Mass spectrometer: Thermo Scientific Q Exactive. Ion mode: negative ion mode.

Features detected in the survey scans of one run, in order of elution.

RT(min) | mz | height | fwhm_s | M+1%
9.06 | 445.091 | 1.3e5 | 11 | -
9.06 | 334.152 | 1.3e5 | 14 | -
9.06 | 236.105 | 1.3e5 | 18 | -
9.06 | 149.024 | 1.1e5 | 25 | -
9.06 | 427.118 | 1.0e5 | 18 | -
9.06 | 318.999 | 1.0e5 | 13 | -
9.06 | 448.102 | 9.3e4 | 11 | -
9.06 | 577.203 | 7.0e4 | 7 | -
9.06 | 412.125 | 5.6e4 | 11 | -
9.06 | 89.051 | 5.4e4 | 17 | -
9.06 | 250.145 | 5.1e4 | 122 | -
9.06 | 117.034 | 4.7e4 | 8 | -
9.06 | 159.103 | 4.5e4 | 11 | -
9.06 | 196.073 | 4.2e4 | 41 | -
9.09 | 119.050 | 4.3e5 | 14 | 9
9.09 | 322.061 | 4.0e5 | 23 | -
9.09 | 294.179 | 3.3e5 | 23 | -
9.09 | 165.006 | 3.2e5 | 14 | -
9.09 | 115.076 | 2.9e5 | 112 | -
9.09 | 340.033 | 1.7e5 | 17 | -
9.09 | 72.009 | 1.6e5 | 8 | -
9.09 | 146.061 | 1.5e5 | 18 | -
9.09 | 205.867 | 1.5e5 | 18 | -
9.09 | 450.085 | 1.3e5 | 11 | -
9.09 | 203.869 | 1.2e5 | 46 | -
9.09 | 262.048 | 9.9e4 | 18 | -
9.09 | 532.176 | 9.4e4 | 11 | -
9.09 | 168.041 | 7.3e4 | 64 | -
9.09 | 284.096 | 6.9e4 | 13 | -
9.09 | 105.955 | 6.6e4 | 23 | -
9.09 | 367.106 | 6.2e4 | 11 | -
9.09 | 538.192 | 5.9e4 | 13 | -
9.09 | 571.187 | 5.4e4 | 7 | -
9.09 | 145.050 | 5.1e4 | 35 | -
9.09 | 447.086 | 4.9e4 | 10 | -
9.09 | 258.921 | 4.8e4 | 13 | -
9.09 | 195.906 | 4.6e4 | 59 | -
9.09 | 173.118 | 4.2e4 | 20 | -
9.11 | 204.064 | 3.2e5 | 21 | 12
9.11 | 385.108 | 1.1e5 | 15 | -
9.11 | 403.074 | 7.0e4 | 14 | -
9.11 | 409.091 | 7.0e4 | 13 | -
9.11 | 180.066 | 6.6e4 | 14 | -
9.11 | 411.141 | 6.0e4 | 17 | -
9.11 | 163.063 | 5.8e4 | 20 | -
9.11 | 262.022 | 5.7e4 | 21 | -
9.11 | 111.009 | 4.8e4 | 105 | -
9.11 | 241.217 | 4.3e4 | 123 | -
9.13 | 124.984 | 2.9e5 | 8 | -
9.13 | 165.141 | 2.7e5 | 6 | -
9.13 | 164.095 | 2.0e5 | 20 | -
9.13 | 306.083 | 1.2e5 | 25 | -
9.13 | 147.101 | 1.2e5 | 13 | -
9.13 | 158.939 | 1.1e5 | 31 | -
9.13 | 123.945 | 1.1e5 | 18 | -
9.13 | 164.105 | 5.7e4 | 10 | -
9.16 | 218.006 | 2.1e5 | 36 | -
9.16 | 391.125 | 6.4e4 | 17 | -
9.16 | 213.186 | 6.1e4 | 114 | -
9.16 | 235.181 | 6.0e4 | 18 | -
9.16 | 323.064 | 5.3e4 | 23 | -
9.16 | 433.135 | 5.1e4 | 18 | -
9.16 | 122.024 | 5.0e4 | 8 | -
9.16 | 279.989 | 4.8e4 | 14 | -
9.16 | 220.146 | 4.5e4 | 25 | -
9.18 | 138.019 | 3.6e5 | 265 | -
9.18 | 204.099 | 9.8e4 | 10 | -
9.18 | 189.041 | 7.7e4 | 88 | -
9.18 | 273.972 | 5.6e4 | 10 | -
9.18 | 135.050 | 5.1e4 | 24 | -
9.18 | 236.879 | 4.4e4 | 21 | -
9.20 | 124.984 | 4.2e5 | 7 | -
9.20 | 189.070 | 3.5e5 | 10 | 10
9.20 | 248.054 | 1.1e5 | 24 | -
9.20 | 123.858 | 9.8e4 | 18 | -
9.20 | 240.075 | 6.8e4 | 10 | -
9.20 | 332.011 | 5.3e4 | 6 | -
9.20 | 328.078 | 4.8e4 | 25 | -
9.23 | 267.094 | 3.9e5 | 10 | -
9.23 | 109.040 | 2.6e5 | 77 | -
9.23 | 216.051 | 1.3e5 | 9 | -
9.23 | 238.039 | 9.5e4 | 20 | -
9.23 | 256.006 | 8.2e4 | 24 | -
9.23 | 164.035 | 7.4e4 | 13 | -
9.23 | 71.013 | 7.4e4 | 118 | -
9.23 | 190.051 | 6.8e4 | 18 | -
9.23 | 210.040 | 6.7e4 | 11 | -
9.23 | 131.071 | 5.5e4 | 118 | -
9.23 | 171.957 | 4.3e4 | 14 | -
9.25 | 201.124 | 1.6e5 | 10 | -
9.25 | 286.067 | 8.6e4 | 24 | -
9.25 | 216.087 | 5.5e4 | 13 | -
9.25 | 298.016 | 5.2e4 | 17 | -
9.27 | 280.050 | 1.3e5 | 27 | -
9.27 | 207.077 | 6.5e4 | 23 | -
9.27 | 130.931 | 5.0e4 | 20 | -
9.27 | 219.007 | 4.7e4 | 24 | -
9.27 | 183.102 | 4.2e4 | 23 | -
9.27 | 236.992 | 4.1e4 | 13 | -
9.30 | 221.104 | 7.7e4 | 104 | -
9.32 | 112.985 | 1.3e5 | 108 | -
9.32 | 405.164 | 9.2e4 | 10 | -
9.32 | 334.020 | 6.6e4 | 9 | -
9.32 | 282.096 | 6.0e4 | 10 | -
9.32 | 316.071 | 5.0e4 | 7 | -
9.32 | 223.020 | 4.4e4 | 73 | -
9.35 | 322.077 | 4.8e5 | 21 | -
9.35 | 276.062 | 4.4e5 | 11 | 10
9.35 | 303.081 | 3.8e5 | 9 | 10
9.35 | 300.106 | 3.7e5 | 10 | 8
9.35 | 219.101 | 2.9e5 | 20 | -
9.35 | 318.028 | 2.4e5 | 11 | -
9.35 | 445.199 | 2.3e5 | 9 | -
9.35 | 459.195 | 1.4e5 | 6 | -
9.35 | 240.085 | 1.4e5 | 10 | -
9.35 | 346.015 | 1.0e5 | 11 | -
9.35 | 388.184 | 8.4e4 | 11 | -
9.35 | 364.124 | 7.6e4 | 20 | -
9.35 | 298.044 | 6.1e4 | 11 | -
9.35 | 444.203 | 4.9e4 | 7 | -
9.35 | 437.504 | 4.8e4 | 6 | -
9.35 | 336.017 | 4.4e4 | 10 | -
9.35 | 400.054 | 4.1e4 | 10 | -
9.37 | 140.963 | 8.8e4 | 13 | -
9.37 | 132.982 | 8.5e4 | 13 | -
9.37 | 392.068 | 6.4e4 | 9 | -
9.37 | 376.092 | 6.4e4 | 7 | -
9.37 | 219.007 | 5.6e4 | 10 | -
9.39 | 130.134 | 4.6e5 | 6 | -
9.39 | 143.021 | 7.0e4 | 16 | -
9.39 | 123.989 | 5.3e4 | 17 | -
9.42 | 242.151 | 8.8e4 | 10 | -
9.42 | 216.901 | 4.4e4 | 21 | -
9.42 | 165.055 | 4.2e4 | 21 | -
9.44 | 164.139 | 3.6e5 | 7 | -
9.44 | 181.073 | 3.5e5 | 10 | -
9.44 | 141.071 | 5.6e4 | 8 | -
9.44 | 352.213 | 5.1e4 | 13 | -
9.44 | 299.006 | 4.5e4 | 23 | -
9.44 | 99.045 | 4.2e4 | 35 | -
9.46 | 219.077 | 1.3e5 | 13 | -
9.46 | 169.087 | 6.7e4 | 259 | -
9.46 | 221.111 | 6.7e4 | 21 | -
9.46 | 163.040 | 6.4e4 | 11 | -
9.46 | 137.035 | 6.3e4 | 25 | -
9.46 | 284.267 | 5.6e4 | 44 | -
9.46 | 235.061 | 4.9e4 | 35 | -
9.46 | 171.066 | 4.5e4 | 22 | -
9.49 | 131.042 | 4.0e5 | 19 | -
9.49 | 317.148 | 2.2e5 | 11 | -
9.49 | 233.064 | 1.4e5 | 32 | -
9.49 | 131.137 | 1.3e5 | 7 | -
9.49 | 242.078 | 1.1e5 | 10 | -
9.49 | 295.166 | 1.0e5 | 8 | -
9.49 | 227.201 | 8.7e4 | 145 | -
9.49 | 150.001 | 7.1e4 | 24 | -
9.49 | 323.080 | 6.4e4 | 17 | -
9.49 | 123.946 | 6.3e4 | 11 | -
9.49 | 71.049 | 6.0e4 | 11 | -
9.49 | 512.286 | 4.9e4 | 18 | -
9.49 | 171.020 | 4.9e4 | 35 | -
9.49 | 102.038 | 4.7e4 | 55 | -
9.51 | 194.045 | 3.7e5 | 14 | -
9.51 | 260.083 | 1.4e5 | 31 | -
9.51 | 382.117 | 1.4e5 | 12 | -
9.51 | 321.080 | 1.4e5 | 21 | -
9.51 | 244.099 | 1.3e5 | 20 | -
9.51 | 371.179 | 1.2e5 | 7 | -
9.51 | 122.025 | 8.8e4 | 14 | -
9.51 | 218.828 | 7.7e4 | 18 | -
9.51 | 436.240 | 7.3e4 | 6 | -
9.51 | 303.119 | 6.5e4 | 7 | -
9.51 | 393.134 | 6.3e4 | 11 | -
9.53 | 116.934 | 4.0e5 | 7 | -
9.53 | 283.264 | 2.9e5 | 49 | -
9.53 | 149.944 | 2.8e5 | 100 | -
9.53 | 430.223 | 2.7e5 | 12 | -
9.53 | 169.833 | 2.4e5 | 14 | -
9.53 | 167.836 | 2.4e5 | 15 | -
9.53 | 113.061 | 2.2e5 | 15 | -
9.53 | 228.064 | 1.5e5 | 15 | -
9.53 | 409.147 | 1.5e5 | 14 | -
9.53 | 377.122 | 1.4e5 | 11 | -
9.53 | 265.074 | 1.2e5 | 27 | -
9.53 | 252.083 | 1.1e5 | 21 | -
9.53 | 299.137 | 1.1e5 | 12 | -
9.53 | 158.082 | 1.0e5 | 11 | -
9.53 | 162.056 | 8.6e4 | 42 | -
9.53 | 136.040 | 8.3e4 | 8 | -
9.53 | 384.115 | 7.6e4 | 8 | -
9.53 | 308.044 | 6.7e4 | 11 | -
9.53 | 379.118 | 6.6e4 | 7 | -
9.53 | 453.190 | 6.2e4 | 8 | -
9.53 | 166.064 | 6.0e4 | 11 | -
9.56 | 188.046 | 4.6e5 | 17 | -
9.56 | 317.139 | 2.5e5 | 14 | -
9.56 | 170.079 | 2.3e5 | 18 | -
9.56 | 120.016 | 1.6e5 | 56 | -
9.56 | 175.001 | 1.1e5 | 10 | -
9.56 | 155.027 | 8.4e4 | 17 | -
